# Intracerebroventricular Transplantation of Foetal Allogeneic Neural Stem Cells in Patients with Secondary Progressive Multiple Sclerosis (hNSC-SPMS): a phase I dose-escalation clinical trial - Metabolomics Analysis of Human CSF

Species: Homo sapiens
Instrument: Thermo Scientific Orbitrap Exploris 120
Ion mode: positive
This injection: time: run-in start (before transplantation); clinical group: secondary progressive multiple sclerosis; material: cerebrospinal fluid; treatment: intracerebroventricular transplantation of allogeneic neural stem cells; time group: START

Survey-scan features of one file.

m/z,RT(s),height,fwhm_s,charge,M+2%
835.967,234,2.9e5,3,-,-
882.578,234,2.9e5,3,-,-
882.634,234,2.9e5,2,-,-
836.105,234,2.5e5,3,-,-
797.161,234,2.3e5,2,-,-
190.071,234,1.2e5,3,-,-
794.121,235,3.8e5,2,-,-
836.074,235,3.4e5,2,-,-
722.065,235,3.2e5,3,-,-
786.630,235,2.6e5,2,-,-
835.793,235,2.4e5,4,-,-
884.578,235,2.0e5,4,-,-
354.932,235,1.3e5,5,-,-
794.270,235,4.7e5,3,-,-
836.045,235,2.7e5,4,-,-
954.121,235,2.5e5,3,-,-
794.520,235,2.2e5,4,-,-
934.259,235,2.2e5,2,-,-
785.866,235,1.4e5,4,-,-
756.543,235,4.0e5,3,-,-
835.860,235,3.4e5,4,-,-
836.233,235,3.2e5,4,-,-
955.407,235,3.1e5,3,-,-
794.371,235,2.8e5,2,-,-
955.049,235,2.2e5,7,-,-
837.444,235,1.4e5,3,-,-
282.910,235,2.4e5,6,-,-
953.979,235,1.8e5,2,-,-
224.988,235,1.1e5,6,-,-
934.376,236,2.7e5,2,-,-
796.523,236,2.3e5,2,-,-
890.311,236,2.2e5,5,-,-
834.732,236,1.5e5,4,-,-
199.029,236,1.4e5,14,-,-
954.905,236,1.3e5,2,-,-
953.764,236,1.3e5,2,-,-
756.497,236,1.8e5,2,-,-
882.523,236,1.7e5,2,-,-
80.049,236,7.9e4,5,-,-
934.612,236,1.4e5,2,-,-
95.044,236,1.3e5,4,-,-
259.029,236,1.2e5,4,-,-
121.958,236,1.0e5,4,-,-
538.150,236,9.6e4,16,-,-
562.129,236,9.1e4,4,-,-
955.264,237,2.9e5,3,-,-
794.171,237,2.2e5,5,-,-
662.019,237,1.8e5,2,-,-
182.962,237,1.0e5,5,-,-
836.127,237,1.9e5,3,-,-
834.794,237,1.8e5,4,-,-
721.383,237,1.3e5,2,-,-
153.993,237,7.6e4,6,-,-
835.703,237,1.3e5,2,-,-
835.232,237,9.5e4,4,2,-
536.166,237,9.1e4,9,-,-
84.081,237,7.6e4,5,-,-
556.173,237,2.1e5,33,-,-
890.646,237,1.1e5,4,-,-
94.547,237,9.7e4,3,-,-
91.009,237,8.7e4,4,-,-
721.287,237,8.3e4,2,-,-
835.667,237,5.6e4,3,-,-
835.758,238,2.2e5,2,-,-
575.106,238,1.1e5,12,-,-
841.391,238,1.1e5,3,-,-
300.055,238,9.6e4,3,-,-
338.342,238,8.2e4,14,-,-
882.411,238,2.4e5,1,-,-
785.748,238,1.0e5,4,-,-
539.147,238,6.9e4,12,-,-
167.963,238,5.4e4,6,-,-
834.919,238,1.5e5,1,-,-
903.067,238,1.2e5,4,-,-
142.961,238,9.3e4,2,-,-
96.515,238,7.1e4,4,-,-
836.044,239,2.2e5,2,-,-
890.715,239,1.3e5,2,-,-
890.513,239,2.2e5,2,-,-
123.964,239,6.8e4,9,-,-
741.196,239,6.0e4,7,-,-
112.520,239,2.6e5,3,-,-
249.939,239,1.0e5,6,-,-
411.094,239,8.8e4,21,-,-
576.106,239,5.7e4,8,-,-
143.959,239,5.3e4,7,-,-
145.035,240,2.6e5,27,-,-
786.984,240,1.4e5,1,-,-
114.517,240,9.0e4,7,-,-
142.962,240,6.8e4,4,-,-
196.994,240,6.2e4,8,-,-
954.979,240,1.1e5,2,-,-
190.071,240,9.5e4,22,-,-
143.997,240,6.0e4,6,-,-
76.039,240,5.4e4,5,-,-
296.538,240,4.7e4,3,-,-
835.794,240,1.2e5,2,-,-
631.193,240,7.6e4,15,-,-
129.979,240,5.3e4,9,-,-
147.984,240,4.2e4,7,-,-
183.021,240,4.0e4,2,-,-
501.087,240,6.3e4,11,-,-
139.041,240,4.9e4,5,-,-
786.688,241,1.2e5,2,-,-
94.003,241,9.4e4,4,-,-
835.108,241,8.2e4,2,-,-
430.089,241,4.5e4,12,-,-
113.517,241,1.8e5,12,-,-
891.847,241,6.9e4,3,-,-
610.185,241,6.3e4,14,-,-
503.108,241,6.0e4,7,-,-
103.956,241,4.4e4,4,-,-
93.004,242,1.7e5,14,-,-
891.579,242,1.1e5,2,-,-
102.553,242,4.8e4,18,-,-
612.169,242,4.6e4,6,-,-
241.884,242,4.1e4,5,-,-
331.916,242,4.1e4,8,-,-
704.212,242,3.9e4,21,-,-
890.379,243,8.8e4,2,-,-
110.009,243,5.8e4,8,-,-
102.010,243,1.2e5,10,-,-
147.970,243,4.2e4,6,-,-
189.980,243,6.1e4,16,-,-
340.285,243,4.4e4,23,-,-
89.011,243,6.7e4,5,-,-
707.170,243,5.3e4,8,-,-
742.196,243,4.1e4,6,-,-
183.021,244,4.0e4,4,-,-
611.186,244,4.6e4,4,-,-
298.246,244,4.3e4,3,-,-
174.957,245,5.1e4,6,-,-
158.165,245,4.4e4,19,-,-
333.048,245,4.2e4,4,-,-
201.984,246,4.5e4,11,-,-
173.989,246,6.4e4,16,-,-
112.520,246,1.5e5,4,-,-
119.029,247,7.0e4,5,-,-
294.863,247,4.5e4,15,-,-
227.983,247,9.7e4,23,-,-
200.991,247,4.5e4,6,-,-
92.504,247,4.4e4,8,-,-
217.998,249,4.6e4,17,-,-
94.547,249,4.9e4,9,-,-
304.891,251,4.9e4,12,-,-
197.992,253,5.3e4,24,-,-
101.012,253,4.2e4,4,-,-
112.520,253,1.2e5,8,-,-
116.962,256,4.8e4,27,-,-
183.988,257,4.7e4,2,-,-
157.989,259,8.5e4,31,-,-
112.520,259,8.1e4,2,-,-
183.988,259,4.3e4,1,-,-
102.509,259,5.3e4,5,-,-
101.012,260,4.2e4,6,-,-
83.039,261,4.2e4,15,-,-
112.520,261,7.4e4,2,-,-
183.988,262,4.1e4,6,-,-
112.520,263,6.7e4,4,-,-
112.520,268,5.9e4,4,-,-
234.947,269,4.5e4,37,-,-
112.520,271,4.5e4,2,-,-
270.910,273,4.0e4,9,-,-
112.520,274,5.2e4,7,-,-
112.520,278,4.3e4,2,-,-
110.522,281,8.4e4,9,-,-
90.009,283,1.5e5,7,-,-
185.965,284,4.9e4,2,-,-
99.014,289,1.9e5,1,-,-
266.884,289,1.9e5,2,-,-
291.378,289,7.6e4,1,-,-
261.891,289,6.1e4,2,-,-
270.910,289,4.7e4,2,-,-
259.402,290,1.2e5,1,-,-
252.886,290,6.9e4,3,-,-
265.886,290,5.4e4,2,-,-
246.370,290,5.1e4,4,-,-
283.370,290,4.8e4,2,-,-
112.520,290,4.3e4,4,-,-
254.378,290,4.3e4,6,-,-
273.891,290,6.6e4,2,-,-
110.522,291,7.1e4,2,-,-
90.008,292,1.1e5,2,-,-
110.522,292,7.6e4,1,-,-
99.014,292,2.3e5,3,-,-
99.014,294,2.0e5,3,-,-
112.520,294,4.6e4,2,-,-
90.008,295,1.1e5,2,-,-
